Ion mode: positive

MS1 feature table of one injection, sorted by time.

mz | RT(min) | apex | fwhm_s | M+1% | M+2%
761.697 | 16.85 | 1.4e1 | 4 | - | -
663.475 | 16.85 | 8.3e0 | 6 | - | -
766.689 | 16.85 | 7.1e0 | 4 | - | -
182.189 | 16.86 | 2.9e1 | 6 | - | -
610.624 | 16.86 | 2.7e1 | 6 | - | -
633.609 | 16.86 | 2.7e1 | 6 | - | -
522.495 | 16.86 | 2.0e1 | 5 | - | -
521.483 | 16.86 | 1.7e1 | 4 | - | -
568.583 | 16.87 | 2.9e1 | 8 | - | -
658.638 | 16.87 | 2.5e1 | 3 | - | -
549.503 | 16.87 | 1.6e1 | 4 | - | -
740.681 | 16.87 | 1.6e1 | 3 | - | -
718.703 | 16.87 | 1.5e1 | 10 | - | -
506.478 | 16.87 | 1.2e1 | 5 | - | -
542.560 | 16.87 | 1.1e1 | 2 | - | -
715.196 | 16.87 | 7.1e0 | 5 | - | -
594.604 | 16.88 | 3.6e1 | 5 | - | -
102.093 | 16.88 | 1.9e1 | 10 | - | -
559.500 | 16.88 | 1.7e1 | 6 | - | -
620.599 | 16.89 | 3.6e1 | 5 | - | -
393.302 | 16.89 | 3.0e1 | 4 | - | -
630.577 | 16.89 | 2.9e1 | 9 | - | -
710.654 | 16.89 | 1.4e1 | 8 | - | -
636.621 | 16.90 | 3.4e1 | 7 | - | -
553.548 | 16.90 | 2.2e1 | 5 | - | -
540.560 | 16.90 | 2.1e1 | 2 | - | -
494.471 | 16.90 | 1.4e1 | 6 | - | -
737.663 | 16.90 | 9.1e0 | 3 | - | -
590.562 | 16.90 | 3.0e1 | 7 | - | -
552.551 | 16.90 | 2.9e1 | 4 | - | -
526.538 | 16.90 | 2.1e1 | 7 | - | -
102.089 | 16.90 | 1.6e1 | 4 | - | -
584.628 | 16.90 | 1.0e1 | 4 | - | -
185.120 | 16.90 | 6.1e0 | 6 | - | -
591.566 | 16.91 | 2.9e1 | 12 | - | -
635.613 | 16.91 | 2.9e1 | 6 | - | -
700.651 | 16.91 | 1.7e1 | 7 | - | -
684.628 | 16.91 | 1.3e1 | 3 | - | -
701.644 | 16.91 | 1.0e1 | 4 | - | -
509.483 | 16.92 | 1.2e1 | 5 | - | -
646.623 | 16.93 | 2.9e1 | 4 | - | -
611.626 | 16.93 | 1.3e1 | 4 | - | -
530.464 | 16.93 | 9.1e0 | 4 | - | -
592.574 | 16.94 | 3.7e1 | 7 | - | -
594.595 | 16.94 | 3.6e1 | 4 | - | -
657.606 | 16.94 | 2.4e1 | 7 | - | -
443.327 | 16.94 | 2.1e1 | 4 | - | -
689.653 | 16.94 | 1.6e1 | 3 | - | -
399.309 | 16.94 | 1.6e1 | 5 | - | -
600.566 | 16.94 | 1.5e1 | 4 | - | -
521.493 | 16.94 | 1.1e1 | 7 | - | -
273.172 | 16.95 | 3.4e1 | 6 | - | -
624.642 | 16.95 | 2.7e1 | 5 | - | -
672.638 | 16.95 | 1.8e1 | 5 | - | -
615.532 | 16.95 | 1.6e1 | 4 | - | -
782.701 | 16.95 | 1.0e1 | 6 | - | -
670.633 | 16.95 | 1.7e1 | 6 | - | -
718.703 | 16.95 | 1.5e1 | 10 | - | -
360.331 | 16.97 | 3.6e1 | 3 | - | -
709.166 | 16.97 | 3.6e1 | 3 | - | -
550.538 | 16.97 | 2.4e1 | 5 | - | -
690.701 | 16.97 | 1.8e1 | 4 | - | -
647.633 | 16.98 | 1.4e1 | 3 | - | -
697.654 | 16.99 | 3.2e1 | 4 | 58 | -
632.615 | 16.99 | 3.2e1 | 8 | - | -
193.157 | 16.99 | 3.0e1 | 3 | - | -
603.565 | 16.99 | 1.8e1 | 4 | - | -
268.267 | 16.99 | 1.5e1 | 3 | - | -
377.330 | 16.99 | 8.1e0 | 5 | - | -
226.187 | 17.00 | 3.4e1 | 4 | - | -
211.176 | 17.00 | 2.5e1 | 2 | - | -
628.566 | 17.00 | 2.3e1 | 5 | - | -
671.631 | 17.00 | 1.5e1 | 3 | - | -
627.565 | 17.01 | 1.3e1 | 5 | - | -
559.509 | 17.01 | 1.1e1 | 4 | - | -
626.571 | 17.01 | 1.5e1 | 5 | - | -
146.981 | 17.02 | 2.6e1 | 4 | - | -
487.361 | 17.02 | 2.4e1 | 8 | - | -
638.657 | 17.02 | 2.1e1 | 3 | - | -
393.295 | 17.02 | 2.1e1 | 3 | - | -
182.193 | 17.03 | 2.8e1 | 8 | - | -
512.509 | 17.03 | 1.6e1 | 3 | - | -
149.025 | 17.03 | 1.3e1 | 4 | - | -
670.616 | 17.04 | 2.4e1 | 5 | - | -
534.508 | 17.04 | 2.1e1 | 9 | - | -
718.705 | 17.04 | 1.7e1 | 4 | - | -
562.530 | 17.05 | 3.2e1 | 6 | - | -
589.546 | 17.05 | 3.0e1 | 7 | - | -
631.604 | 17.05 | 2.5e1 | 6 | - | -
265.972 | 17.05 | 2.0e1 | 4 | - | -
801.697 | 17.05 | 8.7e0 | 4 | - | -
643.590 | 17.06 | 2.5e1 | 8 | - | -
570.462 | 17.06 | 2.1e1 | 4 | - | -
525.504 | 17.06 | 1.9e1 | 5 | - | -
147.935 | 17.06 | 1.4e1 | 7 | - | -
567.576 | 17.06 | 2.6e1 | 5 | - | -
708.716 | 17.06 | 2.1e1 | 6 | - | -
782.724 | 17.06 | 1.6e1 | 4 | - | -
559.490 | 17.06 | 1.4e1 | 6 | - | -
621.498 | 17.06 | 9.4e0 | 4 | - | -
550.534 | 17.07 | 3.6e1 | 6 | - | -
635.622 | 17.07 | 3.6e1 | 4 | - | -
624.627 | 17.07 | 3.4e1 | 4 | - | -
686.658 | 17.07 | 3.0e1 | 4 | - | -
677.656 | 17.07 | 3.0e1 | 6 | - | -
645.611 | 17.07 | 3.0e1 | 6 | - | -
600.552 | 17.07 | 2.5e1 | 7 | - | -
441.312 | 17.07 | 2.2e1 | 5 | - | -
414.275 | 17.07 | 2.1e1 | 4 | - | -
570.600 | 17.07 | 1.9e1 | 4 | - | -
130.158 | 17.07 | 8.4e0 | 5 | - | -
630.597 | 17.08 | 3.5e1 | 5 | - | -
554.559 | 17.08 | 3.5e1 | 5 | - | -
536.523 | 17.08 | 3.1e1 | 8 | - | -
649.657 | 17.08 | 2.7e1 | 4 | - | -
656.609 | 17.08 | 2.5e1 | 3 | - | -
696.655 | 17.08 | 2.4e1 | 5 | - | -
659.616 | 17.08 | 2.0e1 | 6 | - | -
508.480 | 17.08 | 2.0e1 | 7 | - | -
512.519 | 17.08 | 1.4e1 | 4 | - | -
576.546 | 17.09 | 3.0e1 | 11 | - | -
419.318 | 17.09 | 3.0e1 | 3 | - | -
623.627 | 17.09 | 3.0e1 | 6 | - | -
700.656 | 17.09 | 2.4e1 | 3 | - | -
712.676 | 17.09 | 1.8e1 | 5 | - | -
124.087 | 17.09 | 1.0e1 | 3 | - | -
524.516 | 17.10 | 2.9e1 | 7 | - | -
532.497 | 17.10 | 1.7e1 | 11 | - | -
722.670 | 17.11 | 3.0e1 | 6 | - | -
588.545 | 17.11 | 2.6e1 | 6 | - | -
217.108 | 17.11 | 1.9e1 | 2 | - | -
724.672 | 17.11 | 1.8e1 | 4 | - | -
542.558 | 17.11 | 1.3e1 | 5 | - | -
647.618 | 17.12 | 3.2e1 | 3 | - | -
591.562 | 17.12 | 2.9e1 | 7 | - | -
586.530 | 17.12 | 2.4e1 | 8 | - | -
112.089 | 17.12 | 1.5e1 | 4 | - | -
533.490 | 17.12 | 1.7e1 | 3 | - | -
111.019 | 17.12 | 1.2e1 | 3 | - | -
560.528 | 17.13 | 2.5e1 | 4 | - | -
512.511 | 17.13 | 2.0e1 | 4 | - | -
691.642 | 17.13 | 1.9e1 | 5 | - | -
740.673 | 17.13 | 1.6e1 | 4 | - | -
603.564 | 17.14 | 3.5e1 | 7 | - | -
568.578 | 17.14 | 3.1e1 | 3 | - | -
712.652 | 17.14 | 2.0e1 | 6 | - | -
511.503 | 17.14 | 2.0e1 | 6 | - | -
703.700 | 17.14 | 1.6e1 | 5 | - | -
657.596 | 17.14 | 1.5e1 | 3 | - | -
535.495 | 17.15 | 2.8e1 | 4 | - | -
571.483 | 17.15 | 2.1e1 | 7 | - | -
484.483 | 17.15 | 1.6e1 | 5 | - | -
577.553 | 17.16 | 3.5e1 | 10 | - | -
672.646 | 17.16 | 3.4e1 | 9 | - | -
631.594 | 17.16 | 3.1e1 | 4 | - | -
551.531 | 17.17 | 2.6e1 | 7 | - | -
215.131 | 17.17 | 1.8e1 | 3 | - | -
653.564 | 17.17 | 1.3e1 | 4 | - | -
617.583 | 17.17 | 3.4e1 | 11 | - | -
574.526 | 17.17 | 3.3e1 | 9 | - | -
614.533 | 17.17 | 3.3e1 | 3 | - | -
441.300 | 17.17 | 3.2e1 | 3 | - | -
568.569 | 17.18 | 3.2e1 | 3 | - | -
217.108 | 17.18 | 2.4e1 | 11 | - | -
685.628 | 17.18 | 1.7e1 | 3 | - | -
105.955 | 17.18 | 1.3e1 | 7 | - | -
574.538 | 17.19 | 3.4e1 | 7 | - | -
676.648 | 17.19 | 3.4e1 | 5 | - | -
521.482 | 17.19 | 2.1e1 | 9 | - | -
730.670 | 17.19 | 1.9e1 | 4 | - | -
158.969 | 17.19 | 1.9e1 | 4 | - | -
664.464 | 17.19 | 1.5e1 | 3 | - | -
555.456 | 17.19 | 1.3e1 | 4 | - | -
500.530 | 17.19 | 1.2e1 | 4 | - | -
684.639 | 17.20 | 3.5e1 | 3 | - | -
708.712 | 17.20 | 3.3e1 | 5 | - | -
659.629 | 17.20 | 2.9e1 | 9 | - | -
734.724 | 17.20 | 2.4e1 | 4 | - | -
583.606 | 17.20 | 2.2e1 | 8 | - | -
414.273 | 17.20 | 9.1e0 | 4 | - | -
633.609 | 17.21 | 3.5e1 | 3 | - | -
619.595 | 17.21 | 3.3e1 | 7 | - | -
616.582 | 17.21 | 3.3e1 | 4 | - | -
672.637 | 17.22 | 3.4e1 | 5 | - | -
549.510 | 17.22 | 2.8e1 | 9 | - | -
613.534 | 17.22 | 2.1e1 | 3 | - | -
716.679 | 17.22 | 2.1e1 | 5 | - | -
523.502 | 17.22 | 2.0e1 | 6 | - | -
517.445 | 17.22 | 1.4e1 | 6 | - | -
813.696 | 17.22 | 1.1e1 | 5 | - | -
171.146 | 17.22 | 1.0e1 | 4 | - | -
540.544 | 17.23 | 3.5e1 | 9 | - | -
593.585 | 17.23 | 3.3e1 | 3 | - | -
665.651 | 17.23 | 3.2e1 | 5 | - | -
677.636 | 17.23 | 3.0e1 | 6 | - | -
591.561 | 17.23 | 3.3e1 | 3 | - | -
645.602 | 17.23 | 3.3e1 | 3 | - | -
399.317 | 17.23 | 3.1e1 | 4 | - | -
671.626 | 17.23 | 2.9e1 | 9 | - | -
547.483 | 17.23 | 1.8e1 | 3 | - | -
